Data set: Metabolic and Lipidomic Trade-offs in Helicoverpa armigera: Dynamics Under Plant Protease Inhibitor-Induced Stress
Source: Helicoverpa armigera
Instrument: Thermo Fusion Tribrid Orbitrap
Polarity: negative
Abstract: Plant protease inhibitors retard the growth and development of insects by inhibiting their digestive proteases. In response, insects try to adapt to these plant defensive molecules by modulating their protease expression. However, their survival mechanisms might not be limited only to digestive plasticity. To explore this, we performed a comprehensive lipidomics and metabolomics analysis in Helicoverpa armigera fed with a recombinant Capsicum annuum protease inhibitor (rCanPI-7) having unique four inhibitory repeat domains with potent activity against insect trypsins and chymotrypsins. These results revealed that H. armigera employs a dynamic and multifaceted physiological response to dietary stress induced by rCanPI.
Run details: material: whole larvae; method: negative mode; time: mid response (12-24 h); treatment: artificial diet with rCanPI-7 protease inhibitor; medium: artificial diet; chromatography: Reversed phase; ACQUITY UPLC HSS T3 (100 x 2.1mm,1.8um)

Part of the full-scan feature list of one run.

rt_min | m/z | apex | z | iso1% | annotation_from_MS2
12.59 | 626.574 | 4.0e5 | 1 | 45 | C38H76NO5-
12.59 | 821.641 | 2.9e5 | 1 | 47 |
12.59 | 646.556 | 1.2e5 | 1 | 51 |
12.62 | 756.590 | 4.2e6 | 1 | 42 |
12.62 | 656.584 | 1.2e6 | 1 | 44 | C39H78NO6-
12.62 | 824.580 | 6.0e5 | 1 | 46 |
12.62 | 772.587 | 4.4e5 | 1 | 49 |
12.62 | 892.567 | 1.7e5 | 1 | 49 |
12.62 | 791.630 | 1.4e5 | 1 | 46 | SM 37:0;O2, C42H87N2O6P [M+HCOO]-
12.65 | 680.584 | 7.3e5 | 1 | 47 | C41H78NO6-
12.65 | 712.611 | 1.5e5 | 1 | 48 | C42H82NO7-
12.68 | 668.584 | 6.0e5 | 1 | 43 | C40H78NO6-
12.68 | 957.741 | 1.1e5 | 1 | 67 |
12.74 | 832.608 | 6.2e6 | 1 | 49 |
12.74 | 638.574 | 2.1e6 | 1 | 44 |
12.74 | 900.595 | 1.1e6 | 1 | 51 |
12.74 | 806.593 | 4.4e5 | 1 | 48 |
12.74 | 798.603 | 1.6e5 | 1 | 52 | PE 40:2, C45H86NO8P [M-H]-
12.74 | 628.545 | 1.3e5 | 1 | 45 |
12.77 | 845.639 | 3.7e5 | 1 | 54 |
12.77 | 833.635 | 2.3e5 | 1 | 70 |
12.80 | 968.583 | 3.1e5 | 1 | 51 |
12.80 | 816.614 | 2.4e5 | 1 | 48 | C44H86NO7P [M+HCOO]-
12.80 | 1036.570 | 1.3e5 | 1 | 53 |
12.80 | 822.581 | 1.1e5 | 1 | 48 |
12.89 | 803.630 | 2.3e6 | 1 | 50 | C44H88N2O8P-
12.89 | 640.589 | 1.1e6 | 1 | 43 | C39H78NO5-
12.89 | 871.616 | 4.3e5 | 1 | 49 | C45H89N2NaO10P-
12.89 | 670.600 | 3.8e5 | 1 | 46 | C40H80NO6-
12.89 | 939.604 | 1.6e5 | 1 | 50 |
12.92 | 682.600 | 8.9e5 | 1 | 46 | C41H80NO6-
12.92 | 726.626 | 4.8e5 | 1 | 49 | C43H84NO7-
12.92 | 749.589 | 4.1e5 | 1 | 65 | C52H77O3-
12.92 | 637.590 | 1.5e5 | 1 | 43 |
12.92 | 884.639 | 1.3e5 | 1 | 55 | PC 40:3, C48H90NO8P [M+HCOO]-
12.92 | 672.571 | 1.0e5 | 1 | 43 |
12.95 | 652.589 | 2.4e5 | 1 | 44 |
12.95 | 664.589 | 1.9e5 | 1 | 44 | C41H78NO5-
12.98 | 933.741 | 1.0e5 | 1 | 62 |
13.01 | 858.623 | 1.3e6 | 1 | 53 | PC 38:2, C46H88NO8P [M+HCOO]-
13.01 | 926.611 | 2.3e5 | 1 | 53 | C48H90NNaO12P-
13.01 | 959.756 | 2.2e5 | 1 | 61 |
13.04 | 758.608 | 4.3e5 | 1 | 49 |
13.04 | 782.607 | 2.0e5 | 1 | 47 |
13.10 | 654.605 | 2.2e5 | 1 | 45 | C40H80NO5-
13.13 | 684.615 | 5.5e5 | 1 | 49 | C41H82NO6-
13.13 | 805.641 | 3.3e5 | 1 | 51 | SM 38:0;O2, C43H89N2O6P [M+HCOO]-
13.13 | 728.642 | 1.3e5 | 1 | 47 | C43H86NO7-
13.13 | 495.478 | 1.1e5 | 1 | 38 |
13.16 | 666.605 | 4.1e5 | 1 | 46 | C41H80NO5-
13.16 | 847.655 | 3.4e5 | 1 | 48 |
13.16 | 674.586 | 1.2e5 | 1 | 43 |
13.29 | 817.644 | 1.8e5 | 1 | 47 | SM 39:1;O2, C44H89N2O6P [M+HCOO]-
13.29 | 846.623 | 1.3e5 | 1 | 50 |
13.32 | 668.620 | 3.4e5 | 1 | 47 | C41H82NO5-
13.32 | 710.631 | 1.4e5 | 1 | 53 | C43H84NO6-
13.32 | 961.771 | 1.1e5 | 1 | 68 |
13.41 | 293.176 | 5.1e5 | 1 | 20 | C17H25O4-
13.41 | 829.644 | 1.6e5 | 1 | 50 | SM 40:2;O2, C45H89N2O6P [M+HCOO]-
13.44 | 387.114 | 1.0e5 | - | - |
13.47 | 588.897 | 3.0e5 | - | - |
13.65 | 646.856 | 1.1e5 | 1 | 12 |
13.68 | 656.885 | 1.8e5 | - | - |
13.68 | 578.869 | 1.5e5 | - | - |
13.74 | 831.660 | 1.5e5 | 1 | 53 |
13.77 | 860.638 | 3.6e5 | 1 | 55 | PC 38:1, C46H90NO8P [M+HCOO]-
14.02 | 886.654 | 1.6e5 | - | - | PC 40:2, C48H92NO8P [M+HCOO]-
14.21 | 452.923 | 5.7e5 | 1 | 8 |
14.21 | 520.910 | 4.0e5 | 1 | 10 |
14.21 | 442.894 | 2.3e5 | 1 | 8 |
14.21 | 374.906 | 1.9e5 | 1 | 6 |
14.21 | 510.881 | 1.9e5 | 1 | 9 |
14.21 | 306.919 | 1.8e5 | - | - |
14.24 | 384.935 | 5.3e5 | - | - |
14.24 | 248.960 | 3.2e5 | 1 | 5 |
15.05 | 975.805 | 1.3e5 | 1 | 63 |
16.16 | 238.932 | 1.5e5 | - | - |
16.22 | 432.866 | 1.2e5 | - | - |
16.43 | 568.841 | 1.7e5 | - | - |
16.46 | 374.907 | 3.4e5 | - | - |
16.46 | 570.838 | 1.1e5 | - | - |
16.64 | 500.853 | 1.5e5 | - | - |
16.70 | 636.829 | 1.7e5 | - | - |
16.70 | 704.816 | 1.5e5 | - | - |
16.79 | 772.804 | 1.1e5 | - | - |
16.82 | 306.919 | 2.9e5 | 1 | 5 |
16.97 | 648.854 | 1.3e5 | - | - |
17.00 | 442.895 | 4.6e5 | - | - |
17.21 | 376.904 | 1.1e5 | - | - |
17.24 | 578.870 | 5.6e5 | - | - |
17.24 | 512.879 | 1.7e5 | - | - |
17.24 | 638.826 | 1.1e5 | - | - |
17.27 | 444.892 | 1.6e5 | - | - |
17.30 | 510.882 | 5.1e5 | - | - |
17.30 | 580.867 | 1.7e5 | - | - |
17.35 | 646.858 | 4.4e5 | - | - |
